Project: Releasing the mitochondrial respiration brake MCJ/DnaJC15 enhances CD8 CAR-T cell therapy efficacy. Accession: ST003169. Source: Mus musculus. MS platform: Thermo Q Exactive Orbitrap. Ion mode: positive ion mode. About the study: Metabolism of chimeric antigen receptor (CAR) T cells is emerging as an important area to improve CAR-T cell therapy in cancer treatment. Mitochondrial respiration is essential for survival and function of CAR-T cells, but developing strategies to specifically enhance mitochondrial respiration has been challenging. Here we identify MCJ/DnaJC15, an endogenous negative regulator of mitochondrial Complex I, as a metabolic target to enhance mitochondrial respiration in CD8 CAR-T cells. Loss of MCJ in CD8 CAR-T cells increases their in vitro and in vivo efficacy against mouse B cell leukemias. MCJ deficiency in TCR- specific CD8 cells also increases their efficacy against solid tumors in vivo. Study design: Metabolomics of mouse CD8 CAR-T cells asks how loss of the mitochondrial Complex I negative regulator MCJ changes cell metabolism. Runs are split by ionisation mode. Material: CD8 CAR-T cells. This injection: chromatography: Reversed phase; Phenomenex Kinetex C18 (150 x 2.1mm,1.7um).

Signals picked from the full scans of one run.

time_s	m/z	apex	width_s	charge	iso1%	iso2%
37	381.904	7.9e5	1	-	-	-
37	202.470	7.8e5	2	-	-	-
37	400.904	7.2e5	4	-	-	-
37	291.983	7.1e5	4	-	-	-
37	453.425	6.8e5	4	-	-	-
37	113.005	6.7e5	4	-	-	-
37	310.958	1.1e6	2	-	-	-
37	285.452	1.1e6	1	-	-	-
37	368.920	1.1e6	2	-	-	-
37	204.973	1.0e6	2	-	-	-
37	390.902	9.3e5	1	-	-	-
37	260.464	8.5e5	4	-	-	-
37	91.028	8.4e5	1	-	-	-
37	220.973	8.2e5	4	-	-	-
37	492.915	7.3e5	4	-	-	-
37	186.958	7.1e5	1	-	-	-
37	215.993	7.1e5	2	-	-	-
37	340.955	6.3e5	4	-	-	-
37	368.425	5.4e5	4	-	-	-
37	330.941	1.2e6	2	-	-	-
37	147.113	1.0e6	1	-	-	-
37	274.462	9.8e5	4	-	-	-
37	436.907	9.4e5	1	-	-	-
37	564.895	6.7e5	1	-	-	-
38	252.951	6.3e5	1	-	-	-
38	292.944	1.1e6	1	-	-	-
38	400.926	1.1e6	3	-	-	-
38	212.935	1.0e6	1	-	-	-
38	380.918	9.6e5	1	-	-	-
38	496.907	5.8e5	1	-	-	-
38	458.882	7.4e5	1	-	-	-
38	498.876	5.8e5	1	-	-	-
38	322.907	5.7e5	1	-	-	-
38	254.920	4.5e5	1	-	-	-
38	658.838	2.6e5	1	-	-	-
39	750.794	1.0e6	1	-	-	-
39	558.856	9.8e5	1	-	-	-
39	446.888	9.8e5	1	-	-	-
39	436.859	9.5e5	1	-	-	-
39	770.851	9.0e5	1	-	-	-
39	310.913	8.1e5	1	-	-	-
39	684.803	8.0e5	1	-	-	-
39	572.834	5.7e5	1	-	-	-
39	232.917	5.4e5	2	-	-	-
39	752.791	5.1e5	1	-	-	-
39	106.951	4.8e5	1	-	-	-
39	300.905	4.3e5	1	-	-	-
39	244.924	3.3e5	1	-	-	-
39	708.810	3.2e5	1	-	-	-
39	133.134	3.0e5	1	-	-	-
39	365.193	2.5e5	2	-	-	-
39	322.887	2.4e5	1	-	-	-
39	426.851	2.2e5	1	-	-	-
39	494.840	1.8e5	2	-	-	-
39	389.055	1.8e5	2	-	-	-
39	91.980	1.6e5	1	-	-	-
39	555.020	1.2e6	1	-	-	-
39	480.841	1.1e6	1	-	-	-
39	548.828	9.7e5	1	-	-	-
39	616.816	9.1e5	1	-	-	-
39	623.007	8.3e5	1	-	-	-
39	234.894	7.9e5	1	-	-	-
39	368.871	7.4e5	1	-	-	-
39	148.935	6.2e5	1	-	-	-
39	286.907	5.7e5	1	-	-	-
39	680.966	5.1e5	1	-	-	-
39	740.765	5.0e5	1	-	-	-
39	672.778	4.9e5	1	-	-	-
39	426.830	4.5e5	1	-	-	-
39	494.818	3.5e5	1	-	-	-
39	690.995	3.3e5	1	-	-	-
39	562.805	3.1e5	1	-	-	-
39	370.869	2.6e5	1	-	-	-
39	428.827	2.4e5	1	-	-	-
39	312.858	2.0e5	1	-	-	-
39	208.891	1.0e6	2	-	-	-
39	82.945	9.8e5	2	-	-	-
39	344.866	9.8e5	1	-	-	-
39	265.112	9.2e5	1	-	-	-
39	274.881	8.7e5	1	-	-	-
39	400.827	7.9e5	1	-	-	-
39	402.824	7.6e5	1	-	-	-
39	468.815	7.1e5	1	-	-	-
39	536.803	6.7e5	1	-	-	-
39	470.812	6.1e5	1	-	-	-
39	411.013	5.7e5	1	-	-	-
39	538.800	5.2e5	1	-	-	-
39	96.922	4.9e5	2	-	-	-
39	546.988	4.4e5	1	-	-	-
39	334.837	4.1e5	1	-	-	-
39	180.904	2.5e5	2	-	-	-
39	296.921	2.4e5	1	-	-	-
39	235.057	2.1e5	1	-	-	-
39	135.003	2.1e5	1	-	-	-
39	290.876	2.0e5	1	-	-	-
39	150.932	1.9e5	1	-	-	-
39	303.056	1.2e5	2	-	-	-
39	343.025	9.9e5	1	-	-	-
39	225.035	6.0e5	1	-	-	-
39	136.048	5.1e5	1	-	-	-
39	274.939	4.7e5	2	-	-	-
39	177.025	4.1e5	2	-	-	-
39	222.889	4.0e5	2	-	-	-
39	206.055	3.8e5	2	-	-	-
39	219.027	3.7e5	1	-	-	-
39	522.158	3.6e5	1	1	44	-
39	246.944	3.1e5	1	-	-	-
39	451.121	2.9e5	1	-	-	-
39	248.999	2.9e5	1	-	-	-
39	185.990	2.3e5	2	-	-	-
39	175.552	1.7e5	1	-	-	-
39	339.033	1.5e5	1	-	-	-
40	169.986	1.1e6	2	-	-	-
40	400.984	9.8e5	1	-	-	-
40	148.004	9.7e5	2	-	-	-
40	377.005	9.6e5	1	-	-	-
40	456.946	8.9e5	1	-	-	-
40	256.821	8.5e5	1	-	-	-
40	142.948	7.9e5	2	-	-	-
40	458.943	7.8e5	1	-	-	-
40	281.075	7.0e5	2	-	-	-
40	379.002	6.8e5	1	-	-	-
40	403.029	6.0e5	1	-	-	-
40	178.009	5.4e5	2	-	-	-
40	196.865	5.2e5	1	-	-	-
40	138.906	5.0e5	1	-	-	-
40	192.024	4.9e5	1	-	-	-
40	155.043	4.8e5	2	-	-	-
40	320.036	4.5e5	1	-	-	-
40	601.109	4.5e5	1	-	-	-
40	198.862	4.3e5	1	-	-	-
40	198.124	4.1e5	1	-	-	-
40	214.006	3.1e5	1	-	-	-
40	501.164	2.8e5	1	-	-	-
40	140.904	2.7e5	1	-	-	-
40	357.002	2.7e5	1	-	-	-
40	262.087	2.6e5	1	-	-	-
40	263.064	2.5e5	2	-	-	-
40	151.048	2.5e5	2	-	-	-
40	125.071	2.3e5	1	-	-	-
40	430.067	2.2e5	1	-	-	-
40	200.097	2.1e5	1	-	-	-
40	152.032	1.9e5	1	-	-	-
40	429.139	1.7e5	1	-	-	-
40	65.272	1.4e5	1	-	-	-
40	129.102	1.3e5	1	-	-	-
40	359.052	8.6e5	1	1	19	-
40	256.069	8.4e5	1	-	-	-
40	133.061	7.1e5	1	-	-	-
40	201.087	6.1e5	2	-	-	-
40	120.066	6.0e5	2	-	-	-
40	106.050	5.7e5	2	-	-	-
40	413.218	5.0e5	1	-	-	-
40	225.996	4.8e5	3	-	-	-
40	441.151	3.5e5	1	-	-	-
40	408.085	3.4e5	1	-	-	-
40	500.176	2.7e5	1	-	-	-
40	381.047	2.3e5	1	-	-	-
40	284.928	2.3e5	1	-	-	-
40	407.157	2.1e5	1	-	-	-
40	293.025	1.6e5	1	-	-	-
40	235.980	1.5e5	2	-	-	-
40	302.939	1.2e5	1	-	-	-
40	649.932	1.1e5	1	-	-	-
40	380.125	8.9e4	1	-	-	-
40	258.110	1.2e6	1	-	-	-
40	205.068	8.5e5	2	-	-	-
40	179.990	7.6e5	3	-	-	-
40	106.086	4.3e5	2	-	-	-
40	142.026	3.7e5	2	-	-	-
40	184.969	3.1e5	2	-	-	-
40	627.949	3.0e5	2	-	-	-
40	323.011	2.8e5	2	-	-	-
40	386.159	2.7e5	1	-	-	-
40	76.039	2.6e5	2	-	-	-
40	275.978	2.4e5	2	-	-	-
40	443.128	2.2e5	1	-	-	-
40	258.967	1.9e5	2	-	-	-
40	166.053	1.9e5	2	-	-	-
40	457.029	1.8e5	1	-	-	-
40	170.042	1.7e5	2	-	-	-
40	157.097	1.5e5	1	-	-	-
40	267.952	1.4e5	2	-	-	-
40	255.101	1.3e5	1	-	-	-
40	205.029	1.3e5	2	-	-	-
40	262.947	1.2e5	1	-	-	-
40	222.001	9.3e4	1	-	-	-
40	101.071	7.3e4	2	-	-	-
40	285.962	7.0e4	1	-	-	-
40	385.175	1.0e6	2	1	13	-
40	132.066	1.0e6	2	-	-	-
40	577.967	9.4e5	3	1	14	-
40	549.972	9.1e5	3	1	13	-
40	199.997	7.3e5	3	-	-	-
40	301.017	7.1e5	2	-	-	-
40	84.045	5.1e5	5	-	-	-
40	227.125	4.6e5	1	-	-	-
40	251.034	4.6e5	3	-	-	-
40	427.095	4.2e5	2	-	-	-
40	234.952	3.4e5	2	-	-	-
40	102.055	2.8e5	2	-	-	-
40	370.164	2.7e5	1	-	-	-
40	280.984	2.7e5	2	-	-	-
40	712.025	2.4e5	2	-	-	-
40	145.050	2.2e5	26	-	-	-
40	365.105	1.7e5	2	-	-	-
40	259.965	1.7e5	2	-	-	-
40	87.081	1.6e5	26	-	-	-
40	215.967	1.5e5	2	-	-	-
40	176.103	1.5e5	2	-	-	-
40	245.968	1.4e5	2	-	-	-
40	236.939	1.4e5	2	-	-	-
40	115.070	1.3e5	1	-	-	-
40	149.128	1.2e5	2	-	-	-
40	199.000	1.1e5	2	-	-	-
40	449.077	1.1e5	2	-	-	-
40	198.985	1.1e5	1	-	-	-
40	311.001	1.0e5	2	-	-	-
40	127.073	9.7e4	2	-	-	-
40	259.957	8.3e4	3	-	-	-
40	113.071	8.2e4	1	-	-	-
40	338.060	7.9e4	1	-	-	-
40	296.003	6.5e4	2	-	-	-
40	354.911	5.9e4	2	-	-	-
40	117.055	4.6e4	21	-	-	-
41	214.051	8.9e5	2	-	-	-
41	385.092	5.3e5	2	-	-	-
41	319.027	4.9e5	2	-	-	-
41	356.516	2.4e5	2	-	-	-
41	131.118	2.3e5	2	-	-	-
41	127.039	2.0e5	24	-	-	-
41	337.934	1.9e5	2	-	-	-
41	264.995	1.6e5	2	-	-	-
41	181.986	1.5e5	2	-	-	-
41	187.018	1.4e5	2	-	-	-
41	174.985	1.2e5	2	-	-	-
41	606.921	1.1e5	4	-	-	-
41	104.071	1.0e5	2	-	-	-
41	122.027	9.5e4	1	-	-	-
41	233.982	8.6e4	2	-	-	-
41	189.014	7.1e4	2	-	-	-
41	129.055	7.0e4	2	-	-	-
41	286.997	6.1e4	2	-	-	-
41	127.075	5.2e4	8	-	-	-
41	151.039	5.1e4	2	-	-	-
41	101.060	5.0e4	13	-	-	-
41	272.943	5.0e4	2	-	-	-
41	332.929	4.8e4	1	-	-	-
41	74.060	4.7e4	2	-	-	-
41	112.062	4.7e5	2	-	-	-
41	215.013	2.6e5	3	-	-	-
41	277.967	1.8e5	3	-	-	-
41	355.945	1.4e5	2	-	-	-
41	233.024	1.4e5	3	-	-	-
41	243.046	1.1e5	2	-	-	-
41	265.023	1.1e5	2	-	-	-
41	146.118	1.1e5	2	-	-	-
41	380.983	1.0e5	1	1	41	-
41	324.059	9.5e4	3	-	-	-
41	269.211	9.3e4	65	-	-	-
41	144.066	8.6e4	25	-	-	-
41	412.895	8.0e4	2	-	-	-
41	362.973	7.5e4	1	-	-	-
41	140.011	7.3e4	4	-	-	-
41	215.049	7.0e4	2	-	-	-
41	129.066	6.8e4	2	-	-	-
41	282.946	6.7e4	2	3	54	-
41	289.966	6.7e4	4	-	-	-
41	128.018	6.1e4	1	-	-	-
41	565.967	6.1e4	6	-	-	-
41	261.952	6.0e4	2	-	-	-
41	483.069	5.8e4	2	-	-	-
41	526.944	5.5e4	4	-	-	-
41	314.918	5.3e4	2	-	-	-
41	270.967	4.9e4	2	-	-	-
41	160.097	4.3e4	2	-	-	-
41	113.000	1.8e5	3	-	-	-
41	303.006	9.0e4	2	-	-	-
41	204.086	8.5e4	3	-	-	-
41	297.040	5.9e4	2	-	-	-
41	157.086	4.4e4	26	-	-	-
41	171.076	4.1e4	2	-	-	-
41	219.098	3.7e4	1	-	-	-
41	73.065	3.6e4	3	-	-	-
42	121.065	2.1e5	64	-	-	-
42	629.938	1.1e5	3	-	-	-
42	101.096	1.1e5	63	-	-	-
42	264.936	8.9e4	3	-	-	-
42	518.296	6.9e4	2	-	-	-
42	349.011	5.5e4	2	-	-	-
42	310.113	4.2e4	2	-	-	-
42	133.905	4.1e4	12	-	-	-
42	301.474	1.3e5	4	-	-	-
42	70.065	9.5e4	2	-	-	-
42	159.051	6.5e4	2	-	-	-
42	175.108	6.4e4	3	-	-	-
42	121.072	5.3e4	2	-	-	-
42	266.054	4.9e4	2	-	-	-
42	158.081	3.8e4	41	-	-	-
42	329.160	2.7e5	88	-	-	-
42	229.118	1.6e5	3	-	-	-
42	317.056	6.6e4	4	-	-	-
42	163.018	5.4e4	2	-	-	-
42	183.102	4.1e4	13	-	-	-
42	173.117	3.6e4	5	-	-	-
42	246.091	3.2e5	3	1	9	-
42	264.057	1.2e5	2	-	-	-
42	167.107	3.7e4	6	-	-	-
43	346.009	2.8e5	5	1	10	-
43	144.102	6.6e4	3	-	-	-
43	214.953	5.3e4	9	-	-	-
43	209.974	2.6e5	9	-	-	-
43	261.996	1.0e5	2	-	-	-
43	230.096	9.2e4	3	-	-	-
43	137.990	4.8e4	2	-	-	-
43	134.118	4.1e4	2	-	-	-
43	237.221	4.1e4	16	-	-	-
43	161.006	2.8e5	6	-	-	-
43	280.007	1.1e5	3	-	-	-
43	147.974	8.8e4	6	-	-	-
43	204.969	8.7e4	5	-	-	-
43	252.012	6.3e4	2	-	-	-
43	162.130	4.0e4	1	-	-	-
43	303.023	3.7e4	2	-	-	-
43	118.123	4.7e5	2	1	6	-
43	268.086	1.1e5	2	-	-	-
43	229.907	8.2e4	8	-	-	-
43	163.003	8.0e4	6	-	-	-
43	256.940	4.9e4	4	-	-	-
44	227.985	1.8e5	8	-	-	-
44	165.985	7.2e4	6	-	-	-
44	244.093	4.1e4	2	-	-	-
44	201.986	1.5e5	9	-	-	-
44	240.927	8.4e4	7	-	-	-
44	175.090	6.3e4	64	-	-	-
44	168.066	9.5e4	2	-	-	-
44	176.927	7.1e4	8	-	-	-
44	228.899	3.6e4	6	-	-	-
45	250.956	6.9e4	12	-	-	-
45	274.932	5.7e4	7	-	-	-
45	302.927	4.3e4	8	-	-	-
45	178.144	2.0e5	2	-	-	-
45	198.089	3.6e4	4	-	-	-
45	448.291	1.8e5	10	1	25	-
45	300.084	9.1e4	4	-	-	-
45	212.932	5.2e4	7	-	-	-
45	176.952	4.2e4	9	-	-	-
46	133.927	7.6e4	10	-	-	-
46	170.961	5.1e4	9	-	-	-
46	137.990	4.0e4	3	-	-	-
46	172.956	8.9e5	10	1	3	34
46	160.133	2.1e5	2	-	-	-
46	166.943	4.5e4	7	-	-	-
46	249.937	3.9e4	6	-	-	-
46	191.956	3.8e4	8	-	-	-
46	131.930	2.3e5	10	-	-	-
46	136.062	1.3e5	14	-	-	-
46	189.959	1.2e5	8	-	-	-
46	149.940	1.2e5	8	-	-	-
46	265.909	9.5e4	7	-	-	-
46	348.070	3.8e5	2	1	10	-
46	199.990	2.5e5	4	-	-	-
46	156.066	7.1e4	3	-	-	-
46	231.971	4.9e4	6	-	-	-
46	307.083	4.6e4	2	-	-	-
47	146.118	1.4e5	4	-	-	-
47	173.960	3.7e4	9	-	-	-
47	332.562	7.6e5	4	2	27	-
47	664.117	1.2e5	4	-	-	-
47	90.008	1.1e5	2	-	-	-
47	194.966	8.3e4	12	-	-	-
47	255.232	1.3e5	65	-	-	-
47	283.263	1.2e5	65	-	-	-
47	157.998	6.2e4	4	-	-	-
47	204.969	5.7e4	4	-	-	-
47	110.522	5.2e4	2	-	-	-
47	148.933	3.7e4	7	-	-	-
47	99.512	5.9e5	2	-	-	-
47	308.091	4.7e5	2	1	12	5
47	73.028	1.5e5	5	-	-	-
47	210.933	5.8e4	12	-	-	-
47	146.092	3.9e4	2	-	-	-
48	72.081	1.7e5	4	-	-	-
48	372.545	9.2e4	4	-	-	-
48	238.928	9.9e4	12	-	-	-
48	144.043	9.6e4	8	-	-	-
48	146.019	4.1e4	8	-	-	-
48	148.097	3.8e4	8	-	-	-
48	130.086	1.1e5	4	-	-	-
48	110.522	9.3e4	1	-	-	-
48	234.957	7.7e4	9	-	-	-
48	218.984	6.5e4	11	-	-	-
48	157.997	6.3e4	2	-	-	-
48	174.014	4.9e4	4	-	-	-
49	120.024	1.1e6	5	1	2	-
49	99.512	7.5e5	2	-	-	-
49	102.013	3.7e5	8	-	-	-
49	200.013	2.4e5	6	-	-	-
49	193.930	1.2e5	14	-	-	-
49	160.007	1.0e5	9	-	-	-
